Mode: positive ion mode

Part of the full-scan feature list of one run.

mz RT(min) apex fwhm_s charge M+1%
112.117 14.50 6.1e0 3 - -
590.581 14.51 3.2e1 4 - -
367.194 14.51 3.2e1 4 - -
100.511 14.52 6.4e1 8 - -
562.534 14.52 3.1e1 6 - -
493.471 14.52 2.0e1 3 - -
141.984 14.53 6.8e1 6 - -
547.515 14.53 1.6e1 4 - -
290.647 14.54 1.4e1 4 - -
525.544 14.54 1.1e1 6 - -
520.501 14.54 4.8e1 4 - -
115.959 14.54 1.9e1 3 - -
509.469 14.54 1.8e1 4 - -
143.966 14.55 6.6e1 8 - -
225.000 14.56 1.6e1 6 - -
508.488 14.57 4.3e1 6 - -
313.905 14.57 1.5e1 3 - -
598.524 14.57 1.1e1 5 - -
572.541 14.58 1.7e1 5 - -
117.959 14.58 1.3e1 7 - -
674.677 14.58 1.1e1 4 - -
562.549 14.59 3.9e1 3 - -
588.541 14.59 2.0e1 4 - -
139.994 14.60 1.1e2 15 - -
566.576 14.60 4.8e1 3 - -
540.548 14.60 3.2e1 5 - -
544.480 14.60 2.5e1 7 - -
507.475 14.60 1.7e1 4 - -
112.522 14.60 4.0e1 16 - -
541.195 14.60 3.0e1 4 - -
100.010 14.60 2.1e1 8 - -
580.564 14.61 2.9e1 4 - -
527.228 14.61 1.0e1 5 - -
553.537 14.62 1.6e1 5 - -
257.279 14.63 6.2e1 6 - -
520.495 14.63 5.0e1 4 1 47
113.018 14.63 3.7e1 5 - -
646.647 14.64 2.6e1 5 - -
154.974 14.64 1.6e1 5 - -
691.459 14.64 1.0e1 4 - -
311.262 14.65 1.1e2 3 - -
182.971 14.65 9.5e1 13 - -
552.549 14.65 4.1e1 3 - -
594.580 14.65 3.9e1 5 - -
115.969 14.65 3.2e1 10 - -
655.348 14.65 6.1e1 4 - -
440.435 14.65 2.2e1 4 - -
731.440 14.66 7.4e1 5 - -
534.503 14.66 4.2e1 4 - -
548.532 14.66 3.7e1 4 - -
110.022 14.66 2.4e1 9 - -
165.987 14.66 2.0e1 5 - -
575.558 14.66 1.6e1 5 - -
692.710 14.66 1.3e1 3 - -
550.544 14.67 3.9e1 7 - -
639.637 14.67 1.6e1 5 - -
656.603 14.67 1.6e1 6 - -
668.665 14.68 1.2e1 6 - -
540.536 14.69 3.8e1 5 - -
539.533 14.69 2.2e1 10 - -
688.680 14.69 1.5e1 7 - -
731.451 14.70 1.0e2 7 - -
480.461 14.70 5.2e1 6 - -
483.479 14.71 2.4e1 4 - -
624.660 14.72 3.8e1 4 - -
708.728 14.72 1.1e1 4 - -
532.493 14.73 5.3e1 5 - -
560.530 14.73 4.6e1 10 - -
595.624 14.73 2.8e1 4 - -
715.204 14.73 8.1e0 3 - -
284.926 14.74 3.6e1 3 - -
114.014 14.74 9.0e0 4 - -
732.441 14.75 4.3e1 7 - -
113.017 14.75 3.9e1 5 - -
484.495 14.75 3.5e1 5 - -
566.573 14.76 5.6e1 4 - -
558.517 14.76 2.7e1 4 - -
101.075 14.76 3.2e1 4 - -
535.511 14.76 2.5e1 4 - -
521.490 14.76 2.3e1 4 - -
114.080 14.76 9.1e0 4 - -
562.555 14.77 4.4e1 3 - -
518.482 14.77 4.3e1 5 - -
145.956 14.77 2.8e1 3 - -
137.967 14.77 2.4e1 6 - -
672.650 14.77 2.3e1 5 - -
575.522 14.77 2.0e1 5 - -
633.611 14.77 1.5e1 4 - -
103.961 14.77 1.0e1 8 - -
505.460 14.78 1.8e1 3 - -
548.527 14.79 5.6e1 7 - -
478.445 14.79 3.3e1 4 - -
660.654 14.80 3.1e1 6 - -
647.660 14.80 1.6e1 5 - -
243.893 14.81 6.0e1 5 - -
527.425 14.81 1.3e1 4 - -
643.615 14.81 1.3e1 8 - -
492.467 14.81 5.7e1 7 - -
526.534 14.81 4.6e1 5 - -
311.267 14.81 4.2e1 3 - -
600.531 14.81 2.8e1 3 - -
557.566 14.81 1.0e1 5 - -
111.522 14.82 6.8e1 41 - -
572.522 14.82 2.4e1 2 - -
594.611 14.83 4.7e1 5 - -
313.910 14.83 2.4e1 4 - -
609.616 14.83 2.4e1 5 - -
100.962 14.83 1.4e1 7 - -
483.468 14.84 2.4e1 6 - -
110.018 14.84 2.3e1 5 - -
143.968 14.85 8.5e1 12 - -
494.476 14.85 7.0e1 10 - -
538.535 14.85 6.5e1 6 1 44
497.477 14.85 3.4e1 5 - -
113.967 14.85 1.4e1 4 - -
501.378 14.86 4.4e1 6 - -
547.515 14.86 2.9e1 5 - -
337.276 14.86 2.7e1 5 - -
564.567 14.87 7.5e1 4 - -
554.572 14.87 5.7e1 7 - -
499.523 14.87 2.4e1 4 - -
634.637 14.87 5.0e1 6 - -
506.478 14.88 6.1e1 3 - -
492.456 14.88 5.0e1 3 - -
101.511 14.88 1.8e1 8 - -
648.650 14.89 4.5e1 5 - -
527.557 14.89 2.9e1 5 - -
553.563 14.89 2.4e1 5 - -
520.489 14.90 8.4e1 4 - -
482.479 14.90 6.1e1 3 - -
530.466 14.90 3.5e1 3 - -
535.505 14.90 3.4e1 4 - -
497.487 14.90 3.3e1 4 - -
478.441 14.90 3.1e1 5 - -
692.710 14.90 1.8e1 4 - -
101.015 14.90 1.3e1 5 - -
508.491 14.91 1.1e2 5 - -
606.595 14.91 6.1e1 6 - -
468.446 14.91 3.3e1 5 - -
480.469 14.92 4.4e1 8 - -
612.548 14.92 2.6e1 3 - -
265.249 14.92 1.0e1 5 - -
594.594 14.92 6.3e1 4 - -
566.582 14.92 6.3e1 5 - -
644.621 14.92 4.1e1 2 - -
184.992 14.93 1.1e2 11 - -
452.416 14.93 2.5e1 4 - -
506.482 14.94 7.1e1 4 - -
634.636 14.94 5.0e1 4 - -
636.657 14.94 4.5e1 5 - -
584.613 14.94 2.2e1 3 - -
103.963 14.94 1.2e1 4 - -
524.519 14.95 9.5e1 5 - -
496.485 14.95 8.6e1 8 - -
526.542 14.95 5.3e1 6 - -
602.569 14.95 4.4e1 3 - -
355.346 14.95 2.6e1 2 - -
183.969 14.95 1.7e1 5 - -
686.540 14.95 1.5e1 5 - -
471.483 14.95 1.4e1 4 - -
482.489 14.96 7.0e1 3 - -
142.992 14.96 3.8e1 3 - -
311.263 14.97 8.3e1 4 - -
141.000 14.97 8.2e1 15 - -
564.555 14.97 7.0e1 7 - -
608.620 14.97 6.0e1 4 - -
616.588 14.97 5.4e1 9 - -
511.504 14.97 3.6e1 3 - -
676.679 14.97 3.5e1 4 - -
672.656 14.97 2.8e1 6 - -
100.958 14.97 1.6e1 4 - -
435.363 14.97 8.6e0 4 - -
512.525 14.98 6.7e1 6 - -
568.557 14.98 5.4e1 5 - -
650.650 14.98 4.7e1 4 - -
684.655 14.98 2.5e1 4 - -
542.201 14.98 1.4e1 5 - -
354.343 14.98 1.1e2 6 - -
113.018 14.98 7.5e1 11 - -
523.517 14.98 5.1e1 7 - -
483.295 14.98 2.6e1 4 - -
622.625 14.99 6.9e1 8 - -
540.545 14.99 6.2e1 5 - -
650.659 14.99 5.2e1 7 - -
658.607 14.99 3.7e1 4 - -
538.541 15.00 7.8e1 5 - -
336.333 15.00 7.2e1 6 - -
468.463 15.00 4.9e1 5 - -
516.449 15.00 2.2e1 6 - -
283.283 15.01 2.5e1 8 - -
405.157 15.01 2.0e1 3 - -
602.562 15.02 5.5e1 4 - -
270.100 15.02 4.5e1 6 - -
623.637 15.02 3.6e1 5 - -
664.659 15.02 3.5e1 5 - -
569.575 15.02 2.6e1 4 - -
513.509 15.02 2.2e1 4 - -
562.545 15.03 1.0e2 8 - -
580.591 15.03 8.4e1 11 - -
592.580 15.03 7.6e1 6 - -
186.991 15.03 5.9e1 4 - -
632.620 15.03 5.4e1 8 - -
596.625 15.03 5.4e1 8 - -
630.603 15.03 4.4e1 4 - -
587.534 15.03 3.0e1 2 - -
137.968 15.03 2.7e1 10 - -
578.579 15.03 8.6e1 5 - -
566.564 15.03 8.5e1 8 - -
552.557 15.03 7.7e1 3 - -
282.283 15.03 7.0e1 5 - -
504.459 15.03 4.5e1 7 - -
525.525 15.03 4.1e1 3 - -
536.527 15.04 1.0e2 2 - -
494.477 15.04 7.7e1 7 - -
145.960 15.04 5.9e1 8 - -
498.511 15.04 5.2e1 4 - -
676.686 15.04 3.3e1 3 - -
651.654 15.04 3.1e1 3 - -
545.477 15.04 2.8e1 4 - -
453.770 15.04 1.2e1 5 - -
564.562 15.05 8.7e1 5 - -
243.895 15.05 6.9e1 5 - -
560.520 15.05 6.3e1 5 1 47
167.997 15.05 2.9e1 7 - -
525.534 15.06 4.6e1 4 - -
142.993 15.06 4.3e1 4 - -
223.995 15.07 8.5e1 16 - -
145.965 15.07 5.5e1 4 - -
523.509 15.07 5.2e1 4 - -
101.963 15.07 1.5e1 5 - -
125.970 15.07 1.5e1 7 - -
223.998 15.08 9.6e1 8 - -
506.473 15.08 7.1e1 6 - -
643.267 15.08 2.9e1 3 - -
156.995 15.08 2.2e1 6 - -
182.969 15.09 1.3e2 19 - -
592.594 15.09 8.8e1 4 - -
506.486 15.09 6.3e1 4 - -
483.489 15.09 2.7e1 6 - -
596.613 15.09 5.7e1 3 - -
101.511 15.09 4.5e1 14 - -
690.689 15.09 3.0e1 3 - -
113.965 15.09 2.5e1 4 - -
568.602 15.10 7.1e1 5 - -
470.471 15.10 3.3e1 4 - -
490.443 15.10 2.1e1 7 - -
522.509 15.11 1.1e2 12 - -
546.507 15.11 7.4e1 10 1 45
628.589 15.11 3.9e1 5 - -
542.540 15.11 3.8e1 4 - -
457.232 15.11 2.4e1 4 - -
557.499 15.11 2.2e1 6 - -
103.959 15.11 1.6e1 6 - -
526.542 15.12 7.3e1 5 - -
484.498 15.12 5.6e1 9 - -
291.277 15.12 3.2e1 4 - -
100.955 15.12 2.6e1 4 - -
144.985 15.13 6.4e1 3 - -
617.563 15.13 2.7e1 3 - -
113.018 15.14 1.1e2 17 - -
115.969 15.14 7.5e1 16 - -
662.662 15.14 5.2e1 4 - -
165.994 15.14 4.4e1 4 - -
454.447 15.14 2.8e1 7 - -
508.494 15.14 1.0e2 6 - -
540.558 15.14 8.1e1 3 - -
496.489 15.14 7.7e1 4 - -
532.492 15.14 6.6e1 4 - -
142.999 15.14 5.4e1 3 - -
515.358 15.14 4.4e1 5 - -
604.600 15.15 7.5e1 3 - -
506.479 15.15 6.4e1 3 - -
145.961 15.15 6.0e1 5 - -
572.525 15.15 5.8e1 4 - -
101.072 15.15 5.5e1 20 - -
558.529 15.15 5.3e1 7 - -
650.672 15.15 4.5e1 4 - -
146.989 15.15 3.1e1 12 - -
114.019 15.15 3.1e1 17 - -
156.998 15.15 2.5e1 4 - -
536.191 15.15 2.4e1 3 - -
622.645 15.16 7.8e1 4 - -
554.570 15.16 7.4e1 6 - -
541.201 15.16 6.8e1 5 - -
558.503 15.16 5.4e1 8 - -
668.617 15.16 2.2e1 3 - -
141.986 15.17 1.3e2 14 - -
618.591 15.17 6.9e1 7 - -
646.637 15.17 6.2e1 5 - -
578.200 15.17 5.9e1 10 - -
539.544 15.17 5.1e1 6 - -
621.612 15.17 4.5e1 11 - -
675.673 15.17 2.7e1 4 - -
154.969 15.17 1.7e1 4 - -
592.581 15.18 8.0e1 5 - -
518.477 15.18 5.1e1 3 - -
661.649 15.18 3.2e1 4 - -
494.815 15.18 1.7e1 3 - -
537.520 15.19 5.8e1 7 - -
664.662 15.19 5.7e1 4 - -
591.577 15.19 4.1e1 5 - -
553.554 15.19 4.1e1 5 - -
589.549 15.19 4.0e1 3 - -
117.962 15.19 2.5e1 4 - -
479.457 15.19 1.5e1 7 - -
989.525 15.19 1.1e1 4 - -
524.529 15.20 1.1e2 12 - -
581.565 15.20 3.0e1 5 - -
695.151 15.20 1.9e1 5 - -
630.610 15.20 5.5e1 7 - -
101.509 15.20 4.6e1 23 - -
567.563 15.20 4.6e1 3 - -
607.212 15.20 4.0e1 5 - -
112.520 15.21 9.4e1 14 - -
568.579 15.21 8.0e1 7 - -
636.655 15.21 7.6e1 11 - -
563.541 15.21 6.2e1 6 - -
649.644 15.21 3.6e1 5 - -
507.496 15.21 3.2e1 5 - -
620.619 15.22 9.3e1 7 - -
987.525 15.22 3.9e1 7 - -
661.661 15.22 3.0e1 5 - -
467.281 15.22 2.4e1 4 - -
580.586 15.23 1.0e2 7 - -
594.603 15.23 8.9e1 10 - -
466.268 15.23 5.3e1 3 - -
497.498 15.23 3.6e1 4 - -
546.503 15.24 8.1e1 7 - -
494.481 15.24 7.3e1 8 - -
101.074 15.24 6.1e1 3 - -
676.695 15.24 4.8e1 5 - -
110.021 15.24 4.2e1 16 - -
622.628 15.25 9.4e1 11 - -
448.262 15.25 6.6e1 18 - -
142.997 15.25 5.2e1 11 - -
665.680 15.25 3.4e1 4 - -
499.508 15.25 2.4e1 4 - -
576.555 15.25 1.1e2 10 - -
590.576 15.25 9.8e1 15 - -
608.617 15.25 9.7e1 17 - -
618.606 15.25 8.5e1 8 - -
616.588 15.25 6.2e1 4 - -
658.633 15.25 5.7e1 15 - -
101.013 15.25 3.8e1 10 - -
592.589 15.26 1.1e2 8 - -
596.631 15.26 7.1e1 5 - -
626.589 15.26 3.8e1 4 - -
554.436 15.26 2.1e1 6 - -
101.969 15.26 1.5e1 5 - -
620.629 15.27 9.0e1 7 - -
632.620 15.27 8.3e1 4 - -
610.622 15.27 7.9e1 7 - -
549.523 15.27 5.4e1 6 - -
672.657 15.27 5.2e1 3 - -
562.546 15.28 1.1e2 11 - -
540.561 15.28 1.0e2 8 1 55
560.529 15.28 9.6e1 6 - -
606.608 15.28 9.0e1 4 - -
532.497 15.28 7.0e1 8 - -
662.669 15.28 5.1e1 3 - -
601.548 15.28 3.0e1 6 - -
433.237 15.28 2.4e1 4 - -
440.427 15.28 2.2e1 4 - -
505.460 15.28 1.8e1 7 - -
524.530 15.29 1.3e2 3 - -
548.528 15.29 1.1e2 11 - -
568.585 15.29 7.4e1 4 - -
638.658 15.29 6.5e1 5 - -
558.507 15.29 4.8e1 7 - -
619.608 15.29 4.5e1 6 - -
156.994 15.29 2.5e1 7 - -
508.493 15.30 1.0e2 23 - -
648.652 15.30 7.3e1 13 - -
165.993 15.30 5.5e1 12 - -
569.608 15.30 3.8e1 7 - -
482.490 15.31 7.0e1 5 - -
600.559 15.31 6.7e1 3 - -
145.966 15.31 5.6e1 10 - -
547.501 15.31 3.9e1 6 - -
613.566 15.31 2.3e1 5 - -
182.970 15.31 1.1e2 5 - -
615.274 15.31 8.1e1 5 - -
572.524 15.31 6.1e1 9 - -
688.680 15.31 5.4e1 9 - -
605.593 15.31 4.8e1 7 - -
561.530 15.31 4.5e1 6 - -
700.672 15.31 3.1e1 4 - -
466.435 15.31 3.1e1 6 - -
137.968 15.31 3.0e1 3 - -
103.960 15.31 2.3e1 6 - -
534.511 15.32 1.1e2 16 1 53
628.597 15.32 7.0e1 8 - -
506.475 15.32 6.8e1 4 - -
614.569 15.32 5.9e1 3 - -
631.615 15.32 4.4e1 7 - -
379.248 15.32 2.3e1 5 - -
100.014 15.33 6.8e1 36 - -
579.572 15.33 6.3e1 6 - -
345.251 15.33 5.0e1 6 - -
500.517 15.33 3.2e1 4 - -
